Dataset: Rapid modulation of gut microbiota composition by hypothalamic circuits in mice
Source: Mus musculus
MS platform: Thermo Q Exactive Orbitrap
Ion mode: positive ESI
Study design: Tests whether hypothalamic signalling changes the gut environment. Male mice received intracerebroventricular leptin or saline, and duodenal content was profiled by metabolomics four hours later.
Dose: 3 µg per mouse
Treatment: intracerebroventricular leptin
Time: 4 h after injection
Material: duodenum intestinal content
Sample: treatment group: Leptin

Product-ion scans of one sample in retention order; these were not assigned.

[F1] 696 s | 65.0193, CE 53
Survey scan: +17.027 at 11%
51.8635/1000

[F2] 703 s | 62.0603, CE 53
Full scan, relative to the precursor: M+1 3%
50.2222/20;53.1785/20;54.1240/24;62.0603/1000

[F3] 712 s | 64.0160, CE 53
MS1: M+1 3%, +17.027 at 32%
51.9073/1000;55.5367/876

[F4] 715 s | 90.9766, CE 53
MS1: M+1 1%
50.0662/90;73.0842/1000;88.9631/130

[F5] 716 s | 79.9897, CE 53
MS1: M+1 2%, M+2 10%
53.0390/1000;55.9005/879;71.3533/847

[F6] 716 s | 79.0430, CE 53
52.0186/1000;57.1438/48;60.1367/43;62.3042/44;64.4587/47;66.0340/78;66.1045/49;79.0427/132

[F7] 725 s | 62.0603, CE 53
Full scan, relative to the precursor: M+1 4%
53.2281/28;54.2531/27;56.4589/28;57.1840/27;59.1128/31;60.0837/26;62.0603/1000

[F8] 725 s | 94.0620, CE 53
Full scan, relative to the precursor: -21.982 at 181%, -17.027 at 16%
52.0187/1000;53.0263/712;92.0020/815;94.0652/987

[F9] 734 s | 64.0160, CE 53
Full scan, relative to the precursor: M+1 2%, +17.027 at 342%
64.0184/1000

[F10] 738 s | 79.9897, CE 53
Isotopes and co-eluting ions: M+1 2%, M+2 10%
52.3614/887;53.7870/861;54.7585/963;56.3229/1000;63.9877/925

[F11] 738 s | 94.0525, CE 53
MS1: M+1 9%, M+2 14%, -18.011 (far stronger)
52.0185/1000;67.0418/547;68.9773/415;77.9722/454;92.0046/574

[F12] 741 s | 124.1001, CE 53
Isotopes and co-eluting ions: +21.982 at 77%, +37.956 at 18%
59.0680/352;61.0647/70;77.0913/1000;83.0604/44

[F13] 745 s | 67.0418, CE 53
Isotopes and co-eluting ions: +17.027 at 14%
55.1935/1000;64.7749/966

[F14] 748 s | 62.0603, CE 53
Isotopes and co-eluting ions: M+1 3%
50.1145/38;52.3776/31;55.6656/31;62.0603/1000

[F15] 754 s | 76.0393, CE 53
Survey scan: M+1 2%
58.0655/1000;76.0394/913

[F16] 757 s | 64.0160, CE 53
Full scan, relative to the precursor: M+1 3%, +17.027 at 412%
62.9488/272;64.0184/1000

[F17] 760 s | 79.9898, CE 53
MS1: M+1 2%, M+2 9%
52.8474/953;59.1721/1000

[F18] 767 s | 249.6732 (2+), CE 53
52.0059/130;52.1417/114;52.8030/110;70.0653/875;72.0808/160;77.3123/133;86.0964/1000;97.3194/146;162.2601/146;175.1201/181;189.5502/133;272.1719/462;305.8026/149;361.9006/166;366.8573/155

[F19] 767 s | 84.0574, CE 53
56.0498/1000

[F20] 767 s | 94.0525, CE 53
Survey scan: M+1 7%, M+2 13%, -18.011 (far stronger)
52.0186/1000;60.0823/909;67.0196/867;73.8096/812

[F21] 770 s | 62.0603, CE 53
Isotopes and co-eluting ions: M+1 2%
51.1601/41;56.9584/35;62.0603/1000

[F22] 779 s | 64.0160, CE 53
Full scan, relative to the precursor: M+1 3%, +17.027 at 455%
62.3278/329;64.0184/1000

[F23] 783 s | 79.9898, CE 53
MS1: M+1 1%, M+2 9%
53.8548/861;59.2812/903;61.1056/811;76.9856/1000

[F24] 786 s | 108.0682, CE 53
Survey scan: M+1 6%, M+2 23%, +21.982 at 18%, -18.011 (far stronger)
60.0449/293;63.0000/1000;72.0810/421;92.0011/326

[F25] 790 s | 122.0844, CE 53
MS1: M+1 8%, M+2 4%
59.0680/340;65.4480/103;77.0912/1000;80.6247/92;112.9278/108

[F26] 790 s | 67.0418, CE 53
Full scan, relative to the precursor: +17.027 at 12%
52.7420/1000;53.2544/839

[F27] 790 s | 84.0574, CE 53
51.0527/398;56.0498/1000

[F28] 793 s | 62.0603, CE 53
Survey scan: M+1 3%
58.0187/44;62.0604/1000

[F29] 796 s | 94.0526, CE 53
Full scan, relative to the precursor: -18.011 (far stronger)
50.6179/331;52.0186/1000;55.0097/369;63.3525/431;84.4016/408;90.8403/446

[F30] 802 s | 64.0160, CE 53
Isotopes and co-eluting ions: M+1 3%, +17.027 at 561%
52.0227/431;58.1471/568;64.0185/1000

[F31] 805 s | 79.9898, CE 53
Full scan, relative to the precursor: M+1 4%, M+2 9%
51.6414/811;52.1055/853;53.0218/1000;57.9581/818

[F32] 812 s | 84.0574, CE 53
56.0498/1000;63.2438/391;63.4816/414;65.4261/387;71.7338/421;78.4482/417;82.1654/412

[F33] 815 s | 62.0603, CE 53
52.8121/40;53.5389/43;62.0603/1000

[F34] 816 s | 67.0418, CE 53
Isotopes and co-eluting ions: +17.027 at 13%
50.7526/865;55.3780/1000;62.9652/843

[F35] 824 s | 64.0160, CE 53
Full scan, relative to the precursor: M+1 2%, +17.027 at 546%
54.1961/613;64.0186/1000

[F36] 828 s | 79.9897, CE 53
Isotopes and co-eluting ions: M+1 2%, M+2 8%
52.4845/833;76.9259/1000

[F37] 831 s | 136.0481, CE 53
91.0541/219;92.0247/252;119.0351/1000

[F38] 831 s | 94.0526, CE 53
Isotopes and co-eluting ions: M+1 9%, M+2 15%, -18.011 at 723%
51.0531/506;52.0186/1000;92.0017/981;94.0528/704

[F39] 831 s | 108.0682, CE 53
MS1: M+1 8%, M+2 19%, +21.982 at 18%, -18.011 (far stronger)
62.9999/448;65.9813/295;92.0039/1000;102.0595/238

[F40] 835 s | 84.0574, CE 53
56.0499/1000

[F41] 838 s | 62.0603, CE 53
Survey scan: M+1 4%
52.6583/49;55.8791/44;62.0603/1000

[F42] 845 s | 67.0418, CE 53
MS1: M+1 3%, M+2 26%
66.0340/736;67.0293/1000

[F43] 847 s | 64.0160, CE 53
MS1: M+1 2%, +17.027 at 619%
53.3130/323;58.2649/358;64.0185/1000

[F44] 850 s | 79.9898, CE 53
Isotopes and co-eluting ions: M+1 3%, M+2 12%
50.6992/797;53.0024/910;53.8719/885;54.5319/895;62.3518/907;62.7548/944;69.4979/1000

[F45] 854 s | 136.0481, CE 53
91.0542/237;92.0045/171;92.0243/258;119.0352/1000

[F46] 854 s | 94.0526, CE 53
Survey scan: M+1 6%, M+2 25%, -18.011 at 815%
52.0184/735;52.7197/741;61.0602/747;62.3109/734;66.4250/659;68.0890/735;75.6866/797;79.2116/631;79.5845/713;80.5493/1000;84.5960/713;88.3046/816

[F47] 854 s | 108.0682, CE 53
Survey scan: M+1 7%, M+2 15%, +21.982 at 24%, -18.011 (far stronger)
56.9739/298;62.9998/1000;72.0808/449

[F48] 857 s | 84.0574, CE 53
56.0497/1000;66.9789/362;68.9987/373;72.8817/390;84.0555/553

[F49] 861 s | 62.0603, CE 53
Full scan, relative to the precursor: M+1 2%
54.5995/50;57.0268/48;57.3484/44;62.0603/1000

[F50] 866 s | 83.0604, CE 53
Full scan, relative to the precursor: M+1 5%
69.0605/200;83.0603/1000

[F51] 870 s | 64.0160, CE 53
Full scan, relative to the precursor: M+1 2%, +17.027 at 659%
64.0185/1000

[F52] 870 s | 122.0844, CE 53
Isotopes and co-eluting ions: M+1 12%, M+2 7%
56.7991/57;58.5813/48;59.0679/259;59.6701/43;60.3395/47;75.4669/53;77.0913/1000;111.0415/61

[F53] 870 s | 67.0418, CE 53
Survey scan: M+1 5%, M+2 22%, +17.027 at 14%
54.5448/1000

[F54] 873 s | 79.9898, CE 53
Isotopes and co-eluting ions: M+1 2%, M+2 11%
65.2884/1000

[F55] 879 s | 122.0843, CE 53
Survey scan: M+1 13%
75.0757/1000;105.0701/175;122.0846/163

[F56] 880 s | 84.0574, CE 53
51.5307/831;56.0499/1000;63.8291/856;74.8073/957;76.6054/831;82.1610/795

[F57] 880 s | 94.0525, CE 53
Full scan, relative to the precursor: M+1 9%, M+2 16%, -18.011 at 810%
52.0185/1000;57.1639/433

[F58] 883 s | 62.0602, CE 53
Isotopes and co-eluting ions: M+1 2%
53.1913/51;62.0603/1000

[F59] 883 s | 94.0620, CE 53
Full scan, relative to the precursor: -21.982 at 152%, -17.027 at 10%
52.0156/271;52.0186/1000;73.9767/379;90.0741/362

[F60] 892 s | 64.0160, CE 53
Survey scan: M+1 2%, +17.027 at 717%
54.5506/362;54.9154/398;55.2376/352;59.2318/342;64.0183/1000

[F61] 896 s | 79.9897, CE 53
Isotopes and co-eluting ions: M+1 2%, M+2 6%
52.4037/1000;55.7168/975;58.0869/994;58.6468/908

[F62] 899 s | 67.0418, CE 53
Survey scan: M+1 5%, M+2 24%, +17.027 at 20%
53.5389/823;59.1684/1000

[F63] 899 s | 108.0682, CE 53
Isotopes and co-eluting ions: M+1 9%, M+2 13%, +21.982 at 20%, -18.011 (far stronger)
62.9998/1000;92.0024/378;93.0934/338

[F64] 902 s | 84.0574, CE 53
56.0498/1000;84.0556/920

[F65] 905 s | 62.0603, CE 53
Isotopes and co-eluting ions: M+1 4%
58.1105/85;62.0603/1000

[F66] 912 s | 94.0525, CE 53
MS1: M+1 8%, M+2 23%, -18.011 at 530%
52.0186/1000;78.0022/614;88.0822/617;94.0525/565

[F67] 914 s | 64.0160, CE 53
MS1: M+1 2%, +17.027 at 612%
50.1990/399;64.0186/1000

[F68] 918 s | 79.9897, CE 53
53.0027/996;66.3937/1000;74.8047/988

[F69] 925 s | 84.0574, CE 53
54.8946/568;56.0499/1000;79.0093/664;80.0651/657

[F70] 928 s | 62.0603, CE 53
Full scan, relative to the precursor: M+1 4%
50.5740/51;52.2123/50;52.6180/53;62.0603/1000

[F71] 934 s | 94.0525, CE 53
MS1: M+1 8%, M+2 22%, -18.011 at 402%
52.0185/1000;53.0260/441;57.4985/447;65.5066/465;86.6792/493;88.7486/456;94.0525/600

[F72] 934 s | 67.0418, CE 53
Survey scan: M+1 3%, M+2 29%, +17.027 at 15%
54.3345/559;59.6570/514;64.4023/524;67.0419/1000

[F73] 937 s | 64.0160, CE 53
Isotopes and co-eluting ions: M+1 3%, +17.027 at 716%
55.7872/646;56.5933/702;64.0183/1000

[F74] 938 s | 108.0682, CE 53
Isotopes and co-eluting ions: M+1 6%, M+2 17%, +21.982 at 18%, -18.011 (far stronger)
52.8658/375;53.2749/312;57.3856/298;61.3680/375;62.9999/1000;63.5457/326;72.4934/359;75.4713/393;76.2012/349;77.5398/367;77.8362/369
